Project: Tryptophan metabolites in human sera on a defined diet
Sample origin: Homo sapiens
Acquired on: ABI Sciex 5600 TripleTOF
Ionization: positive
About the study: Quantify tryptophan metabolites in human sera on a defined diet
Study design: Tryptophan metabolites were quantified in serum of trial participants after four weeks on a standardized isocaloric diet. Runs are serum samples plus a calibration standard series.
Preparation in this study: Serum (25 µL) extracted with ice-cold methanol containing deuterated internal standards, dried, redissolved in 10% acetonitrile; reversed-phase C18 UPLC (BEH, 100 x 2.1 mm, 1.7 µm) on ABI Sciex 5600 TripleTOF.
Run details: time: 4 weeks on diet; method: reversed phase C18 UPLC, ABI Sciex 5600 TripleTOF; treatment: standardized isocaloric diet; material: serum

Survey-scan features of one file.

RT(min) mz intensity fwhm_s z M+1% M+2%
3.87 210.945 4.5e2 21 - - -
3.87 301.172 3.0e2 21 - - -
3.87 139.089 2.8e2 14 - - -
3.87 140.106 2.5e2 67 - - -
3.87 149.106 2.4e2 39 - - -
3.87 129.066 1.6e2 14 - - -
3.87 113.069 1.3e2 32 - - -
3.87 81.023 7.5e1 57 - - -
3.87 158.169 6.7e1 14 - - -
3.87 257.277 6.1e1 23 - - -
3.87 142.952 5.7e1 25 - - -
3.87 132.016 5.4e1 23 - - -
3.87 103.048 3.2e1 21 - - -
3.91 208.964 4.4e2 23 - - -
3.91 137.071 3.8e2 7 - - -
3.91 220.134 3.6e2 23 - - -
3.91 127.086 3.6e2 14 - - -
3.91 219.197 3.6e2 16 - - -
3.91 225.280 3.4e2 16 - - -
3.91 203.074 3.1e2 12 - - -
3.91 241.277 2.9e2 21 - - -
3.91 227.963 2.3e2 25 - - -
3.91 87.950 2.2e2 11 - - -
3.91 383.340 2.2e2 23 - - -
3.91 133.040 2.1e2 16 - - -
3.91 109.073 2.0e2 12 - - -
3.91 282.309 1.9e2 16 - - -
3.91 239.261 1.7e2 11 - - -
3.91 367.342 1.6e2 14 - - -
3.91 140.083 1.6e2 12 - - -
3.91 163.127 1.5e2 18 - - -
3.91 158.017 1.4e2 14 - - -
3.91 172.149 1.3e2 18 - - -
3.91 119.097 1.2e2 46 - - -
3.91 167.123 1.1e2 18 - - -
3.91 91.512 8.0e1 30 - - -
3.91 101.949 7.5e1 34 - - -
3.91 115.947 6.8e1 39 - - -
3.91 189.028 6.7e1 11 - - -
3.95 249.175 1.5e2 9 - - -
3.95 60.085 1.4e2 7 - - -
3.95 146.073 1.2e2 14 - - -
3.99 292.188 2.1e2 9 - - -
3.99 195.141 1.7e2 18 - - -
3.99 275.917 1.6e2 18 - - -
3.99 235.194 1.5e2 11 - - -
3.99 152.087 9.5e1 14 - - -
3.99 129.983 7.0e1 18 - - -
3.99 134.084 6.4e1 28 - - -
3.99 132.974 6.2e1 14 - - -
3.99 331.249 5.8e1 23 - - -
3.99 215.111 5.2e1 32 - - -
4.03 121.038 1.0e2 23 - - -
4.03 121.111 6.0e1 23 - - -
4.03 116.984 5.9e1 41 - - -
4.03 85.035 4.6e1 46 - - -
4.03 144.994 3.6e1 21 - - -
4.10 105.078 5.3e2 14 - - -
4.10 81.076 3.3e2 9 - - -
4.10 109.074 2.1e2 7 - - -
4.10 79.060 2.1e2 14 - - -
4.10 138.069 1.6e2 18 - - -
4.10 83.055 5.6e1 60 - - -
4.14 87.051 2.1e2 14 - - -
4.14 115.050 1.9e2 14 - - -
4.14 130.097 1.4e2 16 - - -
4.14 327.112 1.2e2 25 - - -
4.14 209.960 6.9e1 21 - - -
4.14 154.981 6.7e1 14 - - -
4.14 138.992 6.4e1 28 - - -
4.22 171.097 1.9e2 9 - - -
4.22 179.125 1.2e2 16 - - -
4.22 179.087 1.1e2 18 - - -
4.22 84.089 8.4e1 23 - - -
4.22 184.152 7.1e1 18 - - -
4.22 143.093 6.3e1 23 - - -
4.26 153.105 3.3e2 9 - - -
4.26 135.091 1.1e2 9 - - -
4.26 201.978 6.3e1 14 - - -
4.26 131.941 5.8e1 25 - - -
4.30 174.072 8.8e1 12 - - -
4.30 181.947 6.2e1 23 - - -
4.33 173.096 6.5e2 9 - - -
4.33 305.191 5.9e2 9 - - -
4.33 138.103 5.6e2 12 - - -
4.33 111.089 4.0e2 9 - - -
4.33 213.095 3.9e2 7 - - -
4.33 283.206 3.1e2 9 - - -
4.33 56.015 5.2e1 32 - - -
4.33 70.070 3.0e1 18 - - -
4.37 186.975 5.5e2 37 - - -
4.37 115.973 5.3e2 30 - - -
4.37 136.074 4.8e2 23 - - -
4.37 208.964 4.8e2 39 - - -
4.37 139.020 3.5e2 14 - - -
4.37 279.123 2.7e2 18 - - -
4.37 156.981 2.7e2 37 - - -
4.37 187.078 2.6e2 11 - - -
4.37 373.141 2.2e2 25 - - -
4.37 122.975 1.8e2 12 - - -
4.37 258.124 1.8e2 12 - - -
4.37 188.078 1.8e2 7 - - -
4.37 191.956 1.6e2 23 - - -
4.37 131.130 1.6e2 14 - - -
4.37 139.089 1.6e2 14 - - -
4.37 223.119 1.6e2 11 - - -
4.37 120.092 1.3e2 14 - - -
4.37 113.043 1.2e2 18 - - -
4.37 103.965 1.2e2 28 - - -
4.37 155.017 1.2e2 11 - - -
4.37 93.077 1.1e2 25 - - -
4.37 140.001 1.1e2 18 - - -
4.37 177.072 9.4e1 9 - - -
4.37 178.138 9.4e1 18 - - -
4.37 148.107 8.6e1 18 - - -
4.37 303.916 8.2e1 11 - - -
4.37 118.947 7.7e1 32 - - -
4.37 196.933 6.6e1 16 - - -
4.37 339.305 6.5e1 21 - - -
4.37 157.115 5.9e1 25 - - -
4.37 102.961 4.8e1 23 - - -
4.37 175.059 4.7e1 14 - - -
4.37 162.013 4.5e1 14 - - -
4.37 207.195 4.2e1 30 - - -
4.41 126.066 3.1e2 14 - - -
4.41 128.982 2.0e2 23 - - -
4.41 112.085 1.2e2 23 - - -
4.41 128.080 1.2e2 11 - - -
4.41 85.001 4.6e1 32 - - -
4.45 181.103 3.5e2 14 1 20 -
4.45 117.969 2.4e2 25 - - -
4.45 131.981 1.9e2 11 - - -
4.45 142.978 1.8e2 21 - - -
4.45 183.122 1.8e2 25 - - -
4.45 139.052 1.8e2 14 - - -
4.45 155.097 1.5e2 25 - - -
4.45 113.116 1.5e2 37 - - -
4.45 200.147 1.2e2 14 - - -
4.45 327.115 1.1e2 32 - - -
4.45 209.139 1.0e2 30 - - -
4.45 133.941 1.0e2 7 - - -
4.45 101.950 8.3e1 25 - - -
4.45 174.096 7.8e1 32 - - -
4.45 336.161 7.6e1 18 - - -
4.45 180.084 5.5e1 14 - - -
4.45 150.141 4.4e1 18 - - -
4.49 137.108 3.2e2 14 - - -
4.49 184.116 1.8e2 18 - - -
4.49 167.086 1.3e2 21 - - -
4.49 225.133 7.7e1 18 - - -
4.49 148.950 5.7e1 14 - - -
4.49 82.019 5.5e1 14 - - -
4.53 125.108 6.1e2 9 - - -
4.53 367.343 4.3e2 21 - - -
4.53 129.081 2.8e2 18 - - -
4.53 157.981 2.7e2 32 - - -
4.53 220.205 2.6e2 9 - - -
4.53 146.073 2.5e2 14 - - -
4.53 175.133 2.4e2 28 - - -
4.53 116.983 2.2e2 11 - - -
4.53 94.973 2.1e2 25 - - -
4.53 142.099 1.6e2 23 - - -
4.53 163.956 1.6e2 14 - - -
4.53 90.953 1.6e2 18 - - -
4.53 116.080 1.3e2 14 - - -
4.53 236.193 1.2e2 41 - - -
4.53 158.096 1.2e2 37 - - -
4.53 185.113 1.1e2 18 - - -
4.53 258.915 9.8e1 9 - - -
4.53 132.975 9.4e1 25 - - -
4.53 185.098 8.3e1 32 - - -
4.53 75.049 5.3e1 14 - - -
4.56 155.120 3.1e2 18 - - -
4.56 197.101 8.4e1 16 - - -
4.56 383.335 6.3e1 18 - - -
4.56 85.947 5.7e1 94 - - -
4.56 184.901 3.8e1 34 - - -
4.56 241.909 3.6e1 18 - - -
4.60 213.131 5.6e2 18 - - -
4.60 391.328 5.2e2 25 - - -
4.60 220.134 3.5e2 28 - - -
4.60 109.109 2.1e2 16 - - -
4.60 161.027 1.8e2 7 - - -
4.60 157.099 1.5e2 14 - - -
4.60 270.309 1.5e2 14 - - -
4.60 166.100 1.5e2 16 - - -
4.60 182.979 1.4e2 30 - - -
4.60 351.342 1.3e2 18 - - -
4.60 384.345 1.3e2 28 - - -
4.60 225.280 1.3e2 25 - - -
4.60 215.150 1.2e2 14 - - -
4.60 144.079 1.0e2 32 - - -
4.60 172.150 1.0e2 28 - - -
4.60 135.957 9.9e1 41 - - -
4.60 355.110 9.6e1 34 - - -
4.60 95.056 9.1e1 16 - - -
4.60 172.010 8.9e1 51 - - -
4.60 262.887 8.2e1 21 - - -
4.60 146.948 8.2e1 12 - - -
4.60 91.512 5.3e1 16 - - -
4.60 130.019 3.9e1 14 - - -
4.64 125.071 1.9e2 14 - - -
4.64 193.105 8.8e1 14 - - -
4.64 79.060 8.5e1 14 - - -
4.64 223.086 8.0e1 28 - - -
4.68 195.121 5.8e2 12 1 17 -
4.68 213.134 5.8e2 23 - - -
4.68 177.108 4.0e2 9 - - -
4.68 107.094 1.5e2 18 - - -
4.68 273.197 8.7e1 23 - - -
4.68 197.934 8.4e1 18 - - -
4.68 191.127 6.7e1 23 - - -
4.68 218.888 5.7e1 23 - - -
4.68 144.973 4.6e1 23 - - -
4.72 445.302 2.9e2 11 - - -
4.72 185.135 7.6e1 23 - - -
4.76 120.054 2.8e2 14 - - -
4.76 203.072 2.6e2 16 - - -
4.76 101.972 1.5e2 23 - - -
4.76 195.140 1.5e2 23 - - -
4.76 99.960 7.5e1 14 - - -
4.76 268.135 7.1e1 18 - - -
4.76 370.398 5.5e1 18 - - -
4.79 77.044 2.4e2 16 - - -
4.79 55.937 2.2e2 16 - - -
4.79 85.035 1.6e2 11 - - -
4.79 313.178 1.6e2 39 - - -
4.79 369.393 1.3e2 14 - - -
4.79 355.150 8.6e1 30 - - -
4.79 197.136 7.1e1 21 - - -
4.79 235.192 6.8e1 25 - - -
4.79 179.124 6.5e1 21 - - -
4.79 201.975 5.8e1 16 - - -
4.79 256.291 5.2e1 16 - - -
4.79 107.058 5.1e1 30 - - -
4.79 149.074 4.9e1 21 - - -
4.83 141.971 5.4e2 9 - - -
4.83 113.972 5.2e2 14 - - -
4.83 236.965 4.6e2 11 - - -
4.83 126.974 4.5e2 28 - - -
4.83 151.128 4.1e2 11 - - -
4.83 97.974 3.7e2 46 - - -
4.83 159.979 3.5e2 39 - - -
4.83 234.113 3.4e2 25 - - -
4.83 372.143 3.2e2 14 - - -
4.83 371.144 3.0e2 18 - - -
4.83 104.079 2.9e2 18 - - -
4.83 300.175 2.9e2 14 - - -
4.83 107.958 2.8e2 9 - - -
4.83 241.277 2.8e2 9 - - -
4.83 100.939 2.7e2 16 - - -
4.83 72.941 2.6e2 28 - - -
4.83 335.162 2.5e2 39 - - -
4.83 132.077 2.3e2 11 - - -
4.83 234.004 2.2e2 11 - - -
4.83 392.333 1.8e2 14 - - -
4.83 225.982 1.7e2 7 - - -
4.83 130.097 1.6e2 11 - - -
4.83 133.938 1.5e2 11 - - -
4.83 167.122 1.4e2 14 - - -
4.83 70.995 1.4e2 16 - - -
4.83 102.022 1.3e2 11 - - -
4.83 193.140 1.3e2 39 - - -
4.83 125.977 1.2e2 48 - - -
4.83 172.993 1.2e2 16 - - -
4.83 147.127 1.1e2 37 - - -
4.83 138.070 1.0e2 37 - - -
4.83 245.106 1.0e2 11 - - -
4.83 135.056 1.0e2 11 - - -
4.83 105.078 1.0e2 16 - - -
4.83 224.149 1.0e2 21 - - -
4.83 218.950 9.8e1 23 - - -
4.83 108.969 9.3e1 11 - - -
4.83 68.998 9.2e1 21 - - -
4.83 138.000 7.8e1 7 - - -
4.87 245.162 3.8e2 16 - - -
4.87 235.119 1.3e2 30 - - -
4.87 209.964 1.0e2 44 - - -
4.87 160.978 7.1e1 21 - - -
4.87 185.003 6.7e1 41 - - -
4.87 177.071 6.2e1 64 - - -
4.91 130.061 4.2e2 11 - - -
4.91 55.014 1.2e2 9 - - -
4.95 279.126 3.0e2 7 - - -
4.95 114.074 4.7e1 16 - - -
4.99 151.089 5.5e2 14 - - -
4.99 123.091 5.2e2 9 - - -
5.06 148.052 2.3e2 14 - - -
5.06 165.106 1.7e2 21 - - -
5.06 83.054 7.6e1 25 - - -
5.06 132.976 6.5e1 37 - - -
5.10 218.127 7.4e1 18 - - -
5.10 182.978 5.8e1 11 - - -
5.14 166.101 5.4e2 14 - - -
5.14 351.345 1.0e2 16 - - -
5.14 371.356 9.5e1 37 - - -
5.14 75.049 4.1e1 23 - - -
5.18 167.102 5.9e2 9 - - -
5.18 149.089 4.4e2 7 - - -
5.18 197.102 2.7e2 21 - - -
5.18 369.395 1.1e2 11 - - -
5.18 223.119 9.6e1 30 - - -
5.18 156.117 9.3e1 25 - - -
5.18 174.098 8.0e1 21 - - -
5.18 258.126 7.8e1 18 - - -
5.18 136.126 7.5e1 14 - - -
5.18 129.982 6.4e1 18 - - -
5.18 171.097 3.7e1 11 - - -
5.22 129.080 2.5e2 16 - - -
5.22 94.972 1.5e2 53 - - -
5.22 216.149 5.9e1 25 - - -
5.22 85.001 4.6e1 34 - - -
5.22 188.073 3.5e1 21 - - -
5.25 190.069 5.5e2 7 - - -
5.25 335.164 4.6e2 14 - - -
5.25 149.037 4.4e2 18 - - -
5.25 225.135 4.0e2 16 - - -
5.25 241.130 3.7e2 18 - - -
5.25 265.135 3.7e2 18 - - -
5.25 126.976 3.2e2 16 - - -
5.25 190.952 3.0e2 71 - - -
5.25 129.066 3.0e2 9 - - -
5.25 371.143 2.8e2 21 - - -
5.25 283.146 2.7e2 18 - - -
5.25 225.280 2.5e2 11 - - -
5.25 279.123 2.4e2 16 - - -
5.25 111.053 2.4e2 23 - - -
5.25 383.339 2.3e2 9 - - -
5.25 101.068 2.1e2 14 - - -
5.25 305.190 2.1e2 14 - - -
5.25 272.064 2.0e2 18 - - -
5.25 131.980 2.0e2 12 - - -
5.25 137.108 2.0e2 14 - - -
5.25 279.193 1.7e2 18 - - -
5.25 113.044 1.6e2 14 - - -
5.25 179.124 1.6e2 9 - - -
5.25 226.138 1.6e2 12 - - -
5.25 224.092 1.6e2 16 - - -
5.25 110.017 1.6e2 18 - - -
5.25 153.140 1.4e2 21 - - -
5.25 161.111 1.3e2 11 - - -
5.25 135.128 1.3e2 16 - - -
5.25 172.116 1.2e2 7 - - -
5.25 202.972 9.1e1 30 - - -
5.25 221.177 8.4e1 28 - - -
5.25 172.995 8.3e1 25 - - -
5.25 118.947 8.1e1 14 - - -
5.25 147.093 7.7e1 25 - - -
5.25 132.114 7.7e1 21 - - -
5.25 193.937 5.9e1 28 - - -
5.29 183.120 5.6e2 7 - - -
5.29 119.097 1.6e2 16 - - -
5.29 155.085 3.6e1 18 - - -
5.33 143.973 5.6e2 14 - - -
5.33 217.127 5.3e2 16 - - -
5.33 239.113 4.8e2 14 - - -
5.33 219.198 3.9e2 16 - - -
5.33 156.980 3.9e2 16 - - -
5.33 234.118 3.8e2 18 - - -
5.33 110.969 3.6e2 9 - - -
5.33 84.966 3.0e2 16 - - -
5.33 115.094 3.0e2 16 - - -
5.33 205.107 2.9e2 30 - - -
5.33 116.986 2.5e2 14 - - -
5.33 140.081 2.5e2 99 - - -
5.33 191.955 2.2e2 14 - - -
5.33 96.052 2.1e2 16 - - -
5.33 255.158 2.0e2 18 - - -
5.33 235.121 1.9e2 25 - - -
5.33 56.968 1.9e2 106 - - -
5.33 174.004 1.8e2 23 - - -
5.33 130.099 1.8e2 11 - - -
5.33 158.017 1.8e2 11 - - -
5.33 86.101 1.7e2 16 - - -
5.33 108.052 1.6e2 11 - - -
5.33 104.080 1.4e2 14 - - -
5.33 185.136 1.3e2 11 - - -
5.33 102.100 1.3e2 21 - - -
5.33 100.083 1.2e2 18 - - -
5.33 163.090 1.2e2 21 - - -
5.33 124.051 1.0e2 30 - - -
5.33 107.959 1.0e2 30 - - -
5.33 82.019 8.4e1 51 - - -
5.33 125.071 6.9e1 16 - - -
5.37 153.069 6.8e1 30 - - -
5.37 102.963 5.2e1 37 - - -
5.37 121.075 4.8e1 30 - - -
5.41 95.093 6.2e2 11 - - -
5.41 243.149 3.5e2 21 - - -
5.41 105.079 3.3e2 21 - - -
5.41 145.063 3.2e2 11 - - -
5.41 81.075 2.6e2 16 - - -
5.41 170.107 2.5e2 11 - - -
5.41 180.084 5.5e1 23 - - -
5.52 225.133 2.8e2 14 - - -
5.52 235.194 2.2e2 16 - - -
5.52 197.140 2.0e2 18 - - -
5.52 111.053 2.0e2 9 - - -
5.52 279.120 1.6e2 23 - - -
5.52 229.168 1.6e2 23 - - -
